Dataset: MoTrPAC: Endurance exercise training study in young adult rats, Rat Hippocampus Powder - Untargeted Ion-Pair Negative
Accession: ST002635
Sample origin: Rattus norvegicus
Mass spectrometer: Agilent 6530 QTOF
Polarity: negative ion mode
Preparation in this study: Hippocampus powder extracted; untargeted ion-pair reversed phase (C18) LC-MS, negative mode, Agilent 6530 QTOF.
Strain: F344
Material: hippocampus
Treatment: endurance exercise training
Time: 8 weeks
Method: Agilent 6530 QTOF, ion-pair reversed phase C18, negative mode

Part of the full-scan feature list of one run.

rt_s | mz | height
62 | 762.992 | 4.0e4
62 | 682.984 | 1.8e4
62 | 667.009 | 6.2e3
65 | 479.014 | 1.9e4
65 | 494.990 | 1.1e4
65 | 576.999 | 8.0e3
65 | 481.013 | 5.7e3
65 | 870.949 | 5.5e3
66 | 944.001 | 5.8e3
67 | 614.967 | 1.5e5
67 | 712.951 | 1.4e5
67 | 696.976 | 1.4e5
67 | 141.026 | 1.3e5
67 | 794.958 | 1.3e5
67 | 598.993 | 1.1e5
67 | 778.983 | 9.6e4
67 | 516.984 | 8.9e4
67 | 681.000 | 8.4e4
67 | 728.925 | 8.1e4
67 | 419.001 | 7.8e4
67 | 434.976 | 7.5e4
67 | 974.949 | 7.4e4
67 | 532.959 | 7.3e4
67 | 908.917 | 7.2e4
67 | 1072.934 | 5.6e4
67 | 501.009 | 5.4e4
67 | 336.992 | 5.2e4
67 | 583.018 | 4.9e4
67 | 860.991 | 4.7e4
67 | 1088.908 | 4.7e4
67 | 157.001 | 4.6e4
67 | 403.025 | 4.0e4
67 | 1170.916 | 3.8e4
67 | 1154.940 | 3.5e4
67 | 450.951 | 3.0e4
67 | 924.891 | 2.8e4
67 | 1186.892 | 2.6e4
67 | 239.009 | 2.5e4
67 | 548.934 | 2.5e4
67 | 352.968 | 2.4e4
67 | 518.983 | 2.4e4
67 | 1138.964 | 2.1e4
67 | 223.034 | 2.1e4
67 | 744.901 | 2.0e4
67 | 59.018 | 1.6e4
67 | 1122.987 | 1.1e4
67 | 842.883 | 1.1e4
67 | 716.949 | 1.1e4
67 | 814.932 | 1.1e4
67 | 912.916 | 9.7e3
67 | 1130.914 | 9.6e3
67 | 1120.861 | 8.5e3
67 | 618.966 | 7.9e3
67 | 1122.857 | 7.7e3
67 | 830.908 | 7.6e3
67 | 634.941 | 7.4e3
67 | 880.966 | 7.1e3
67 | 1032.931 | 7.1e3
67 | 1113.937 | 7.0e3
67 | 1162.929 | 6.4e3
67 | 254.984 | 6.2e3
67 | 1105.943 | 6.0e3
67 | 1146.951 | 5.9e3
67 | 1098.954 | 5.6e3
67 | 940.869 | 5.5e3
67 | 1195.928 | 5.4e3
68 | 810.933 | 1.1e5
68 | 892.941 | 1.0e5
68 | 630.942 | 9.6e4
68 | 876.966 | 8.5e4
68 | 990.925 | 7.3e4
68 | 321.017 | 5.2e4
68 | 826.908 | 5.1e4
68 | 958.974 | 4.8e4
68 | 1006.901 | 4.7e4
68 | 1056.957 | 4.6e4
68 | 763.008 | 4.2e4
68 | 646.917 | 2.8e4
68 | 1104.883 | 2.6e4
68 | 1040.981 | 2.4e4
68 | 305.042 | 2.4e4
68 | 1022.874 | 1.8e4
68 | 1024.873 | 1.4e4
68 | 1025.005 | 1.0e4
68 | 798.958 | 1.0e4
68 | 732.921 | 9.5e3
68 | 1010.899 | 9.1e3
68 | 1173.920 | 9.1e3
68 | 1024.933 | 8.2e3
68 | 1108.884 | 7.8e3
68 | 1081.924 | 7.6e3
68 | 1121.921 | 7.5e3
68 | 1031.931 | 6.3e3
68 | 961.979 | 6.0e3
68 | 1107.007 | 6.0e3
68 | 1080.923 | 5.7e3
68 | 1180.410 | 5.6e3
73 | 359.159 | 1.2e4
74 | 145.062 | 5.8e4
74 | 402.165 | 3.3e4
74 | 214.049 | 2.1e4
74 | 471.152 | 1.1e4
74 | 659.268 | 9.3e3
74 | 325.125 | 6.8e3
75 | 381.111 | 6.9e4
75 | 721.180 | 1.5e4
75 | 792.245 | 5.6e3
76 | 631.139 | 5.0e4
76 | 499.052 | 4.6e4
76 | 756.153 | 4.5e4
76 | 881.167 | 3.9e4
76 | 749.081 | 3.7e4
76 | 874.096 | 3.6e4
76 | 1006.182 | 3.4e4
76 | 624.067 | 2.5e4
76 | 506.123 | 2.0e4
76 | 839.122 | 1.8e4
76 | 589.093 | 1.6e4
76 | 964.137 | 1.5e4
76 | 1138.267 | 1.5e4
76 | 971.210 | 1.4e4
76 | 846.194 | 1.3e4
76 | 714.109 | 1.2e4
76 | 883.165 | 1.2e4
76 | 758.152 | 1.2e4
76 | 626.063 | 8.0e3
76 | 79.958 | 7.6e3
76 | 1140.268 | 6.2e3
77 | 249.022 | 9.9e4
77 | 630.121 | 4.5e4
77 | 880.149 | 3.0e4
77 | 887.220 | 3.0e4
77 | 886.204 | 2.8e4
77 | 762.207 | 2.4e4
77 | 720.162 | 1.0e4
77 | 374.037 | 5.4e3
78 | 636.175 | 4.8e4
78 | 505.106 | 4.4e4
78 | 892.259 | 2.9e4
78 | 637.192 | 2.6e4
78 | 898.314 | 1.9e4
78 | 761.190 | 1.7e4
78 | 767.245 | 1.6e4
78 | 643.248 | 1.5e4
78 | 768.261 | 1.4e4
78 | 380.092 | 1.3e4
78 | 1154.397 | 1.1e4
78 | 1023.328 | 8.4e3
78 | 1148.342 | 7.9e3
78 | 339.064 | 6.4e3
78 | 595.148 | 6.3e3
79 | 124.008 | 9.6e4
79 | 511.161 | 3.7e4
79 | 773.300 | 2.7e4
79 | 904.369 | 1.9e4
79 | 905.384 | 1.7e4
79 | 387.164 | 1.6e4
79 | 1166.507 | 1.5e4
79 | 1160.453 | 1.5e4
79 | 642.230 | 1.2e4
79 | 1035.438 | 8.2e3
79 | 1029.383 | 6.0e3
80 | 779.355 | 1.7e5
80 | 1172.563 | 7.0e4
80 | 648.285 | 4.4e4
80 | 1178.617 | 3.5e4
80 | 386.146 | 3.2e4
80 | 517.216 | 2.7e4
80 | 523.270 | 1.8e4
80 | 255.077 | 1.5e4
80 | 910.424 | 1.5e4
80 | 916.479 | 9.2e3
80 | 518.226 | 7.1e3
80 | 1041.492 | 6.1e3
81 | 654.340 | 3.2e4
81 | 785.409 | 2.8e4
81 | 130.062 | 2.7e4
81 | 392.201 | 2.7e4
81 | 261.132 | 1.5e4
81 | 88.041 | 1.5e4
81 | 851.400 | 1.4e4
81 | 1047.549 | 5.9e3
82 | 595.317 | 1.2e4
82 | 857.455 | 9.5e3
84 | 585.216 | 1.3e4
84 | 313.128 | 8.4e3
85 | 323.078 | 1.4e4
85 | 778.232 | 8.8e3
85 | 595.166 | 8.7e3
85 | 637.212 | 6.7e3
86 | 281.031 | 2.3e4
86 | 464.097 | 2.3e4
86 | 140.012 | 1.5e4
86 | 736.185 | 1.3e4
86 | 647.163 | 9.3e3
86 | 919.250 | 8.8e3
86 | 877.204 | 6.1e3
86 | 1018.222 | 5.7e3
87 | 605.116 | 2.3e4
87 | 788.182 | 9.4e3
89 | 980.016 | 2.7e4
89 | 1070.220 | 6.3e3
90 | 929.201 | 7.0e3
93 | 1028.173 | 6.8e3
93 | 768.117 | 6.3e3
94 | 887.154 | 8.2e3
94 | 845.107 | 7.1e3
94 | 909.136 | 6.1e3
94 | 303.013 | 5.6e3
96 | 444.032 | 7.1e3
124 | 135.031 | 6.8e3
131 | 180.067 | 6.5e3
137 | 151.026 | 1.9e4
143 | 283.164 | 8.3e3
143 | 436.243 | 6.4e3
143 | 430.224 | 6.1e3
144 | 374.157 | 4.5e4
144 | 380.177 | 1.0e4
144 | 561.171 | 6.1e3
144 | 625.201 | 5.4e3
145 | 396.139 | 1.7e4
145 | 549.216 | 5.9e3
146 | 243.062 | 4.9e4
147 | 487.132 | 4.4e4
147 | 116.929 | 2.0e4
148 | 359.003 | 7.2e3
168 | 1037.931 | 5.8e3
197 | 158.939 | 6.8e3
218 | 366.999 | 8.9e3
221 | 331.046 | 9.4e3
223 | 115.921 | 6.7e3
224 | 128.035 | 6.3e3
225 | 146.046 | 8.2e4
225 | 215.961 | 1.2e4
225 | 102.056 | 1.2e4
226 | 132.924 | 7.9e3
228 | 414.126 | 8.9e3
229 | 980.017 | 2.5e5
229 | 183.971 | 2.2e4
229 | 245.971 | 2.0e4
229 | 1067.048 | 1.2e4
229 | 201.981 | 6.0e3
247 | 158.939 | 7.1e3
255 | 132.030 | 9.3e3
257 | 436.052 | 6.6e3
258 | 231.956 | 1.0e4
258 | 132.924 | 1.0e4
258 | 143.976 | 7.7e3
258 | 99.926 | 7.5e3
259 | 115.921 | 1.6e4
276 | 158.939 | 9.3e3
280 | 116.929 | 8.1e3
295 | 547.121 | 2.4e4
295 | 487.100 | 2.0e4
295 | 605.036 | 9.0e3
295 | 428.027 | 6.6e3
314 | 445.053 | 2.9e4
323 | 333.059 | 5.8e3
332 | 435.958 | 6.6e3
333 | 547.083 | 9.3e3
334 | 273.038 | 6.8e4
334 | 142.999 | 8.7e3
334 | 465.065 | 6.6e3
335 | 173.009 | 1.3e4
335 | 449.070 | 7.7e3
338 | 980.016 | 3.9e4
341 | 175.025 | 7.0e4
341 | 440.106 | 4.2e4
342 | 134.047 | 2.2e4
342 | 533.187 | 1.4e4
342 | 326.111 | 1.2e4
342 | 493.018 | 9.5e3
342 | 586.098 | 9.4e3
342 | 266.090 | 8.0e3
342 | 380.031 | 6.3e3
342 | 587.104 | 5.9e3
343 | 1087.325 | 7.8e3
351 | 191.020 | 1.2e4
352 | 639.187 | 5.9e3
353 | 617.205 | 3.2e4
353 | 308.099 | 2.8e4
353 | 500.126 | 1.5e4
353 | 518.137 | 5.6e3
354 | 554.150 | 3.9e4
354 | 245.043 | 2.2e4
354 | 147.030 | 5.7e3
355 | 406.075 | 1.5e4
356 | 582.068 | 8.3e3
356 | 560.140 | 8.1e3
356 | 722.989 | 7.0e3
356 | 639.766 | 6.6e3
356 | 680.045 | 5.8e3
357 | 194.947 | 8.1e4
357 | 96.970 | 4.2e4
357 | 292.924 | 3.8e4
357 | 176.936 | 3.1e4
357 | 390.901 | 2.7e4
357 | 78.960 | 1.7e4
357 | 488.877 | 1.4e4
357 | 586.854 | 9.3e3
359 | 624.801 | 5.9e3
360 | 412.882 | 6.1e3
361 | 526.824 | 7.1e3
362 | 744.760 | 7.3e3
362 | 630.818 | 5.7e3
362 | 532.841 | 5.7e3
373 | 639.011 | 8.6e3
374 | 134.895 | 1.4e4
374 | 801.064 | 1.4e4
374 | 779.081 | 5.4e3
375 | 519.052 | 5.1e4
375 | 955.972 | 1.9e4
375 | 1061.093 | 7.3e3
376 | 541.034 | 5.4e3
377 | 259.023 | 8.1e3
378 | 980.017 | 1.9e4
379 | 1010.028 | 1.1e4
403 | 431.036 | 1.4e4
403 | 625.032 | 1.1e4
403 | 797.045 | 6.6e3
404 | 343.020 | 6.7e4
404 | 537.016 | 4.1e4
404 | 171.007 | 3.2e4
404 | 709.029 | 1.9e4
404 | 903.024 | 1.3e4
404 | 731.011 | 1.2e4
404 | 515.034 | 9.6e3
404 | 558.998 | 8.7e3
404 | 1097.020 | 7.5e3
404 | 828.988 | 6.7e3
404 | 1091.004 | 6.6e3
404 | 472.063 | 6.2e3
404 | 634.992 | 5.6e3
404 | 897.009 | 5.5e3
405 | 365.002 | 1.6e4
405 | 462.978 | 6.8e3
405 | 925.007 | 5.8e3
407 | 482.102 | 7.8e3
408 | 389.097 | 6.9e3
409 | 516.039 | 6.6e3
410 | 1000.992 | 1.2e4
410 | 926.967 | 5.9e3
411 | 964.055 | 2.0e4
411 | 651.007 | 1.7e4
411 | 657.019 | 1.1e4
411 | 979.862 | 9.0e3
412 | 306.029 | 8.0e5
412 | 613.064 | 4.2e5
412 | 635.042 | 2.2e5
412 | 958.040 | 1.8e4
412 | 272.046 | 1.5e4
412 | 733.003 | 1.2e4
412 | 976.008 | 1.1e4
412 | 668.975 | 1.0e4
412 | 942.076 | 8.7e3
412 | 1073.614 | 6.7e3
412 | 1159.608 | 5.6e3
414 | 733.119 | 1.3e4
414 | 473.102 | 1.1e4
414 | 638.144 | 6.7e3
414 | 191.020 | 6.3e3
415 | 498.024 | 6.1e3
415 | 425.968 | 5.8e3
417 | 418.069 | 2.1e4
417 | 607.133 | 8.6e3
417 | 980.173 | 6.6e3
418 | 440.051 | 2.9e4
418 | 769.117 | 1.5e4
418 | 763.100 | 1.4e4
418 | 657.124 | 9.1e3
418 | 1076.200 | 7.7e3
418 | 426.036 | 5.8e3
418 | 897.076 | 5.4e3
419 | 328.059 | 2.2e4
419 | 881.110 | 1.0e4
419 | 574.027 | 7.9e3
419 | 568.009 | 5.8e3
420 | 536.096 | 2.2e4
420 | 462.034 | 5.9e3
421 | 686.020 | 6.5e3
429 | 229.012 | 6.2e3
430 | 774.094 | 7.4e4
430 | 892.120 | 1.8e4
430 | 796.075 | 1.5e4
430 | 969.184 | 7.6e3
431 | 760.077 | 4.9e4
431 | 834.114 | 9.5e3
431 | 1005.649 | 6.3e3
432 | 662.102 | 4.3e5
432 | 540.054 | 2.6e5
432 | 993.656 | 6.7e4
432 | 932.632 | 6.7e3
433 | 1004.647 | 1.3e4
433 | 955.973 | 9.7e3
434 | 980.016 | 1.1e5
434 | 744.104 | 2.8e4
434 | 684.083 | 2.2e4
434 | 982.991 | 1.8e4
434 | 762.027 | 9.4e3
434 | 725.097 | 9.3e3
